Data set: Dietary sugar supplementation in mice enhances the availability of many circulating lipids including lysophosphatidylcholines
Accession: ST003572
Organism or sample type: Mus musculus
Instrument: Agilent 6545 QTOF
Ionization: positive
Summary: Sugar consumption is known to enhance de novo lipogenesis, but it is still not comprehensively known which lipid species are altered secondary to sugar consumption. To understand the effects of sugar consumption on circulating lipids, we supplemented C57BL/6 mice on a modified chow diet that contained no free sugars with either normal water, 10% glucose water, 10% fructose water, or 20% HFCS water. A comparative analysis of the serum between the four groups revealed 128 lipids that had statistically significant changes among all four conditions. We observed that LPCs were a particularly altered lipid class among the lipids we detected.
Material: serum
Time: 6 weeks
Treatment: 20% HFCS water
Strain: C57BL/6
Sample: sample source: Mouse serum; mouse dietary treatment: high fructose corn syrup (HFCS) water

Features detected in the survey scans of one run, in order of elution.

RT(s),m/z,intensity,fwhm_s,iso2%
966,332.3,4.7e2,5,-
966,616.5,4.5e2,22,-
966,440.4,2.6e2,2,-
967,859.6,4.1e2,6,-
967,988.7,1.8e3,5,-
967,936.6,3.6e2,17,-
967,672.4,2.9e2,7,-
968,766.6,6.2e2,7,-
969,1669.1,8.2e2,5,-
969,1546.1,5.8e2,5,-
969,1514.1,4.0e2,5,-
969,1652.1,2.7e2,3,-
969,184.1,1.3e3,9,-
970,840.6,1.2e3,10,-
970,623.5,4.6e2,5,-
970,858.6,6.8e2,11,-
970,851.6,4.9e2,8,-
970,1614.1,3.4e2,12,-
971,826.6,1.1e3,8,-
971,1547.1,5.9e2,4,-
971,1691.1,4.0e2,6,-
971,786.5,1.3e3,7,-
971,794.1,1.0e3,7,-
971,1259.3,3.7e2,2,-
973,793.6,1.1e3,13,-
973,1195.3,1.0e3,4,-
973,1184.8,3.9e2,3,-
973,1195.8,1.2e3,5,-
973,892.5,4.0e2,11,-
974,980.5,1.5e3,7,-
974,1586.1,1.3e3,5,-
974,1208.3,2.8e2,3,-
975,862.5,8.2e2,5,-
975,1591.2,5.8e2,14,-
975,940.5,4.6e2,5,-
975,1208.8,3.7e2,4,-
975,1024.5,3.6e2,3,-
975,863.5,3.6e2,4,-
975,817.6,1.1e3,6,-
975,385.3,1.0e3,6,-
975,890.5,9.1e2,6,-
975,484.4,3.1e2,8,-
976,1002.5,8.1e2,6,-
976,822.5,7.2e2,7,-
976,1209.3,3.7e2,3,-
976,1612.1,3.7e2,5,-
976,885.5,6.3e2,5,-
976,880.6,5.3e2,7,-
977,603.5,1.3e3,5,-
977,818.1,1.1e3,5,-
977,915.5,6.0e2,7,-
977,705.6,4.8e2,8,-
977,831.1,3.3e2,3,-
977,332.3,4.8e2,7,-
978,846.5,8.5e2,8,-
978,898.6,9.1e2,8,-
978,793.1,8.4e2,11,-
978,821.6,5.6e2,9,-
978,522.6,4.3e2,3,-
978,813.5,4.1e2,4,-
978,1197.3,2.8e2,5,-
978,1028.5,2.6e2,3,-
979,1006.5,4.0e2,8,-
979,723.6,1.7e3,4,-
979,806.1,1.2e3,9,-
979,738.5,3.3e2,4,-
980,1171.3,4.2e2,4,-
980,1562.1,4.2e2,11,-
980,817.6,3.1e2,4,-
981,1563.1,6.9e2,8,-
981,795.1,5.0e2,5,-
981,520.5,4.8e2,4,-
982,956.5,1.7e3,12,23
982,1160.3,1.7e3,7,-
982,1184.8,1.2e3,7,-
982,1480.1,1.1e3,5,-
982,1589.1,9.0e2,7,-
982,682.6,8.9e2,5,-
982,782.1,8.7e2,10,-
982,1171.8,5.5e2,9,-
982,1563.6,4.6e2,5,-
982,748.5,2.6e2,3,-
982,769.6,1.5e3,7,-
982,770.1,1.4e3,7,-
982,1148.8,4.8e2,5,-
982,1193.8,4.6e2,3,-
983,1184.3,9.0e2,8,-
983,1538.6,6.1e2,6,-
983,842.5,3.0e2,7,-
983,484.4,2.9e2,5,-
984,1159.3,1.6e3,7,-
984,1160.8,9.7e2,7,-
984,770.6,8.6e2,8,-
984,1172.3,5.0e2,16,-
985,798.5,6.9e2,12,-
985,1202.3,4.1e2,5,-
985,1194.3,3.3e2,6,-
985,838.5,9.7e2,13,-
985,802.6,6.0e2,14,-
985,879.5,4.3e2,6,-
985,1201.8,2.7e2,4,-
986,978.5,9.7e2,12,-
986,916.5,7.3e2,16,-
987,797.5,1.7e3,12,-
987,1428.9,7.4e2,6,-
987,872.5,4.1e2,5,-
987,1000.5,3.7e2,16,-
987,799.5,3.2e2,6,-
987,1450.8,6.6e2,7,-
987,821.6,6.2e2,2,-
987,760.5,4.6e2,67,-
987,716.4,3.0e2,9,-
988,839.5,4.9e2,22,-
988,748.5,3.4e2,4,-
988,891.0,2.6e2,4,-
989,1173.3,3.7e2,9,-
989,572.4,3.4e2,11,-
989,1172.8,5.7e2,10,-
990,794.1,1.3e3,5,-
990,484.4,4.1e2,2,-
990,332.3,4.9e2,4,-
990,660.5,3.7e2,19,-
991,908.6,2.9e2,4,-
991,876.6,2.4e2,4,-
992,821.6,1.5e3,4,-
992,1543.2,5.5e2,9,-
993,889.6,1.1e3,3,-
993,1568.2,3.7e2,3,-
993,842.6,5.6e2,7,-
993,1185.4,5.1e2,4,-
993,1173.3,3.9e2,2,-
993,983.5,3.3e2,6,-
993,1544.2,3.0e2,3,-
993,942.5,2.9e2,5,-
994,678.6,1.6e3,3,-
994,842.6,9.3e2,8,-
994,1185.9,7.2e2,3,-
994,1004.5,5.6e2,8,-
994,764.6,4.8e2,8,-
994,700.6,4.5e2,7,-
994,256.3,1.4e3,14,-
994,749.6,8.2e2,2,-
994,599.5,7.3e2,4,-
994,854.6,6.5e2,8,-
994,828.6,4.8e2,5,-
994,674.6,4.2e2,7,-
994,1198.4,3.7e2,3,-
995,762.5,1.3e3,8,-
995,762.6,8.5e2,7,-
995,625.5,7.5e2,10,-
995,812.6,7.0e2,13,-
995,710.5,3.7e2,4,-
995,722.6,3.7e2,4,-
995,756.6,3.3e2,5,-
995,184.1,1.2e3,9,-
995,724.5,8.9e2,5,-
995,394.4,7.8e2,4,-
995,502.4,7.4e2,5,-
995,795.6,6.0e2,7,-
995,731.6,3.5e2,6,-
996,698.6,1.4e3,7,-
996,716.5,8.2e2,4,-
996,161.1,5.8e2,9,-
996,812.6,5.4e2,7,-
996,641.5,5.4e2,5,-
996,583.5,5.0e2,3,-
996,855.6,4.0e2,8,-
996,722.5,3.4e2,6,-
996,726.6,1.6e3,5,-
996,673.6,8.0e2,10,-
996,933.5,7.6e2,5,-
996,838.6,6.7e2,7,-
996,720.6,6.5e2,6,-
996,626.5,3.9e2,7,-
996,868.6,3.3e2,4,-
996,1087.5,3.2e2,4,-
996,765.5,2.6e2,4,-
997,177.0,1.8e3,7,-
997,833.6,1.7e3,9,-
997,409.3,1.5e3,5,-
997,619.4,1.1e3,5,-
997,199.0,9.5e2,8,-
997,935.6,8.2e2,5,-
997,754.5,4.3e2,8,-
997,846.6,1.2e3,6,-
997,1502.9,1.1e3,5,-
997,732.6,1.1e3,8,-
997,159.0,9.3e2,8,-
997,582.5,7.8e2,6,-
997,479.4,6.9e2,7,-
997,930.6,5.9e2,5,-
997,704.5,4.4e2,14,-
997,257.1,3.3e2,5,-
998,791.6,8.0e2,4,-
998,558.5,5.8e2,7,-
998,778.5,3.9e2,4,-
998,829.6,1.1e3,9,-
998,385.3,4.9e2,6,-
999,338.3,1.2e3,12,-
999,1480.9,1.2e3,6,-
